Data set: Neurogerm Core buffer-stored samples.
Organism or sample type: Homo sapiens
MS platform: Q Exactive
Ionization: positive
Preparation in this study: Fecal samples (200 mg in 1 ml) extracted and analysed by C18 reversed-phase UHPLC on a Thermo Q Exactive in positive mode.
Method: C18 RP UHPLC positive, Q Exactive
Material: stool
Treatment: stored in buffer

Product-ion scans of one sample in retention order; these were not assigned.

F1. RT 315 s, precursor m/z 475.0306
- 475.0318 (100),
- 283.7619 (1)

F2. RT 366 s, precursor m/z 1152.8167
- 316.1860 (100),
- 317.1892 (20),
- 609.3833 (20),
- 610.3866 (10)

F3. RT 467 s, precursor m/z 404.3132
- 404.3135 (100),
- 90.9767 (1),
- 386.3044 (1)

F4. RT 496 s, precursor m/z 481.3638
- 481.3683 (100),
- 90.9767 (30),
- 80.9479 (13),
- 82.9451 (9),
- 216.9237 (9),
- 158.9637 (8),
- 226.9518 (8),
- 413.2646 (8),
- 218.9198 (7),
- 60.0560 (7),
- 393.1259 (6),
- 292.0558 (6),
- 141.1855 (5),
- 79.1052 (4)

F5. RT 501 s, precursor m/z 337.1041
- 337.1052 (100),
- 90.9766 (24),
- 184.8893 (10),
- 80.9477 (7),
- 82.9451 (7),
- 158.9641 (6),
- 64.9780 (6)

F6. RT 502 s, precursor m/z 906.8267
- 226.9517 (100),
- 158.9640 (57),
- 90.9767 (38),
- 362.9270 (12),
- 430.9120 (11)

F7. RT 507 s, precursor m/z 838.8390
- 226.9519 (100),
- 158.9643 (54),
- 90.9766 (36),
- 362.9261 (19),
- 430.9136 (10)

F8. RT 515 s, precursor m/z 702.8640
- 226.9516 (100),
- 158.9642 (63),
- 90.9766 (48),
- 362.9274 (13),
- 59.0497 (4)

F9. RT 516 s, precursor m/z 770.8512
- 226.9517 (100),
- 158.9642 (52),
- 90.9767 (44),
- 362.9263 (15),
- 430.9134 (5),
- 294.9388 (4)

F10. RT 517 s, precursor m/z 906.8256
- 226.9516 (100),
- 158.9642 (50),
- 90.9767 (47),
- 362.9269 (19),
- 430.9137 (16)

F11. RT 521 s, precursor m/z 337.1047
- 337.1043 (100),
- 90.9765 (40),
- 184.8891 (10),
- 80.9481 (8),
- 89.0598 (6),
- 133.9833 (6),
- 158.9639 (6),
- 290.0906 (6),
- 200.8636 (5),
- 101.9133 (5),
- 62.9823 (5),
- 60.0564 (5)

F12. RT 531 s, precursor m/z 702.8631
- 226.9516 (100),
- 158.9642 (54),
- 90.9766 (44),
- 362.9267 (15)
